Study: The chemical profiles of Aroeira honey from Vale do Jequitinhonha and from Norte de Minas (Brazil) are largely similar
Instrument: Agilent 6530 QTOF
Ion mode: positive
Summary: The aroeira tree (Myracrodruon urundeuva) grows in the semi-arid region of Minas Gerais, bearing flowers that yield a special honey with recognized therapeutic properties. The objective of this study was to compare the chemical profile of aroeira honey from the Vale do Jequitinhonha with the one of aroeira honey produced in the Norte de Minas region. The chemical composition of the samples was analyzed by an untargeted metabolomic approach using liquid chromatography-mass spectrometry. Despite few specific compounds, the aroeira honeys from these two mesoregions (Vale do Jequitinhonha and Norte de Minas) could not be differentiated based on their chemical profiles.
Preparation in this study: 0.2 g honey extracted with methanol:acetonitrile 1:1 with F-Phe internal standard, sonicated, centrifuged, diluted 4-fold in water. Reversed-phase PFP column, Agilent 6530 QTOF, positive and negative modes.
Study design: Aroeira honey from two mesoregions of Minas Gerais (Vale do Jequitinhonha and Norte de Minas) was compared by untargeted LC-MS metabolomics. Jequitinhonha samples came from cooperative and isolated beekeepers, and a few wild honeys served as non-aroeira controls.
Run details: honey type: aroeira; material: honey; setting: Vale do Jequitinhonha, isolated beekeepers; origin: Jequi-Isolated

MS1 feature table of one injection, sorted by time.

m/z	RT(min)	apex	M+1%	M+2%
158.080	2.36	8.7e2	-	-
118.086	2.37	2.6e3	-	-
100.933	2.37	1.5e3	-	-
382.144	2.37	1.3e3	-	-
299.086	2.37	1.3e3	-	-
445.085	2.37	1.1e3	-	-
106.992	2.37	9.0e2	-	-
198.123	2.38	2.4e3	-	-
279.039	2.38	2.2e3	-	-
314.134	2.38	1.9e3	-	-
130.994	2.38	1.7e3	-	-
279.160	2.38	1.4e3	-	-
428.179	2.38	1.4e3	-	-
189.015	2.38	1.3e3	-	-
144.982	2.38	1.2e3	-	-
388.121	2.38	1.2e3	-	-
274.090	2.39	2.9e3	-	-
427.191	2.39	1.9e3	-	-
254.995	2.39	1.7e3	-	-
126.969	2.39	1.7e3	-	-
453.027	2.39	1.6e3	-	-
180.974	2.39	1.4e3	-	-
212.924	2.39	1.4e3	-	-
290.124	2.39	1.3e3	-	-
597.111	2.39	1.2e3	-	-
114.996	2.39	1.1e3	-	-
126.948	2.39	3.0e3	-	-
229.029	2.39	2.9e3	-	-
348.129	2.39	2.7e3	-	-
508.165	2.39	2.6e3	-	-
259.039	2.39	2.6e3	-	-
169.008	2.39	2.6e3	-	-
174.076	2.39	2.4e3	-	-
176.970	2.39	2.2e3	-	-
332.967	2.39	2.0e3	-	-
101.008	2.39	1.9e3	-	-
481.079	2.39	1.2e3	-	-
471.184	2.39	8.7e2	-	-
263.070	2.40	2.9e3	-	-
202.071	2.40	2.8e3	-	-
110.013	2.40	2.7e3	-	-
290.082	2.40	2.7e3	-	-
337.172	2.40	2.7e3	-	-
199.019	2.40	2.4e3	-	-
449.001	2.40	2.3e3	-	-
260.111	2.40	2.1e3	-	-
152.025	2.40	2.0e3	-	-
112.040	2.40	2.0e3	-	-
140.986	2.40	1.7e3	-	-
387.040	2.40	1.7e3	-	-
277.048	2.40	1.6e3	-	-
285.007	2.40	1.4e3	-	-
161.065	2.40	1.4e3	-	-
399.085	2.40	9.6e2	-	-
129.015	2.40	9.2e2	-	-
268.104	2.41	2.8e3	-	-
414.160	2.41	2.5e3	-	-
198.969	2.41	2.1e3	-	-
567.102	2.41	2.1e3	-	-
396.151	2.41	2.0e3	-	-
265.084	2.41	2.0e3	-	-
349.072	2.41	1.6e3	-	-
245.051	2.41	1.6e3	-	-
316.105	2.41	1.6e3	-	-
395.116	2.41	1.5e3	-	-
131.018	2.41	1.4e3	-	-
153.032	2.41	1.1e3	-	-
191.098	2.41	1.0e3	-	-
471.219	2.41	9.5e2	-	-
426.164	2.41	8.2e2	-	-
729.160	2.42	3.0e3	-	-
525.667	2.42	2.9e3	-	-
132.065	2.42	2.5e3	-	-
361.083	2.42	2.4e3	-	-
305.071	2.42	2.1e3	-	-
451.614	2.42	1.9e3	-	-
462.172	2.42	1.9e3	-	-
183.050	2.42	1.9e3	-	-
559.098	2.42	1.9e3	-	-
295.116	2.42	1.8e3	-	-
703.195	2.42	1.8e3	-	-
186.076	2.42	1.8e3	-	-
172.062	2.42	1.5e3	-	-
436.136	2.42	1.5e3	-	-
577.108	2.42	1.4e3	-	-
275.992	2.42	1.2e3	-	-
384.120	2.42	1.2e3	-	-
430.157	2.43	2.5e3	-	-
516.161	2.43	2.4e3	-	-
270.063	2.43	1.9e3	-	-
412.145	2.43	1.9e3	-	-
686.704	2.43	1.5e3	-	-
871.249	2.43	1.4e3	-	-
440.176	2.43	9.3e2	-	-
264.076	2.44	2.3e3	-	-
301.123	2.44	1.3e3	-	-
768.244	2.44	1.0e3	-	-
866.252	2.44	1.0e3	-	-
857.258	2.45	2.8e3	52	-
124.991	2.45	2.5e3	-	-
237.004	2.45	1.4e3	-	-
283.070	2.45	1.3e3	-	-
102.091	2.45	2.9e3	-	-
294.119	2.45	2.8e3	-	-
114.056	2.45	2.6e3	-	-
544.140	2.45	2.5e3	-	-
848.254	2.45	2.2e3	65	-
278.089	2.45	1.8e3	-	-
1019.310	2.45	1.4e3	-	-
677.197	2.45	1.4e3	-	-
134.045	2.45	1.3e3	-	-
648.234	2.45	1.2e3	-	-
171.041	2.45	9.9e2	-	-
767.730	2.45	9.8e2	-	-
173.029	2.46	2.4e3	-	-
103.040	2.46	1.7e3	-	-
929.281	2.46	1.7e3	-	-
758.233	2.46	1.6e3	-	-
667.248	2.46	1.5e3	-	-
170.080	2.46	1.3e3	-	-
489.100	2.47	2.9e3	-	-
307.012	2.47	2.6e3	-	-
152.986	2.47	2.3e3	-	-
213.082	2.47	2.2e3	-	-
167.029	2.47	2.2e3	-	-
121.065	2.47	2.0e3	-	-
515.143	2.47	2.0e3	54	-
228.088	2.47	1.9e3	-	-
469.169	2.47	1.8e3	-	-
379.035	2.47	1.7e3	-	-
630.225	2.47	1.6e3	-	-
196.065	2.47	1.5e3	-	-
345.104	2.47	1.4e3	-	-
237.087	2.47	1.4e3	-	-
344.086	2.47	1.4e3	-	-
263.123	2.47	1.4e3	-	-
111.007	2.47	1.4e3	-	-
243.017	2.47	1.4e3	-	-
142.050	2.47	1.2e3	-	-
100.047	2.47	9.9e2	-	-
230.075	2.47	8.8e2	-	-
137.022	2.48	3.0e3	-	-
159.076	2.48	2.9e3	-	-
649.220	2.48	2.7e3	-	-
311.074	2.48	2.4e3	-	-
117.055	2.48	2.3e3	-	-
487.174	2.48	2.2e3	-	-
613.196	2.48	2.2e3	-	-
245.115	2.48	2.2e3	-	-
121.029	2.48	2.2e3	-	-
148.059	2.48	1.4e3	-	-
125.061	2.48	1.4e3	-	-
198.097	2.48	1.3e3	-	-
384.083	2.48	1.3e3	-	-
811.273	2.48	1.3e3	-	-
164.068	2.48	1.3e3	-	-
331.110	2.48	1.3e3	-	-
168.066	2.48	1.2e3	-	-
606.179	2.48	1.1e3	-	-
167.069	2.48	8.9e2	-	-
757.240	2.49	3.0e3	-	-
119.050	2.49	2.7e3	-	-
311.076	2.49	2.5e3	-	-
161.062	2.49	2.5e3	-	-
901.280	2.49	2.4e3	42	-
243.087	2.49	2.3e3	-	-
183.062	2.49	2.1e3	-	-
133.061	2.49	2.1e3	-	-
173.043	2.49	1.6e3	-	-
428.176	2.49	1.5e3	-	-
1063.335	2.49	1.3e3	-	-
565.178	2.49	1.2e3	-	-
405.141	2.49	1.2e3	-	-
920.279	2.49	1.1e3	-	-
261.101	2.49	1.0e3	-	-
479.047	2.49	9.4e2	-	-
821.164	2.49	9.2e2	-	-
435.019	2.49	8.9e2	-	-
567.193	2.50	3.0e3	-	-
379.103	2.50	2.8e3	-	-
179.071	2.50	2.4e3	-	-
653.190	2.50	2.1e3	-	-
183.065	2.50	2.1e3	-	-
141.054	2.50	1.9e3	-	-
729.245	2.50	1.8e3	-	-
506.196	2.50	1.2e3	-	-
151.075	2.50	1.2e3	-	-
351.060	2.50	1.1e3	-	-
559.165	2.50	2.5e3	-	-
113.024	2.50	2.4e3	-	-
369.118	2.50	1.9e3	-	-
421.135	2.50	1.8e3	-	-
919.291	2.50	1.0e3	-	-
243.090	2.51	1.8e3	-	-
469.163	2.51	1.5e3	-	-
277.107	2.51	1.1e3	-	-
721.218	2.51	9.5e2	-	-
453.171	2.52	2.8e3	-	-
1319.415	2.53	2.5e3	52	41
797.229	2.53	1.5e3	-	-
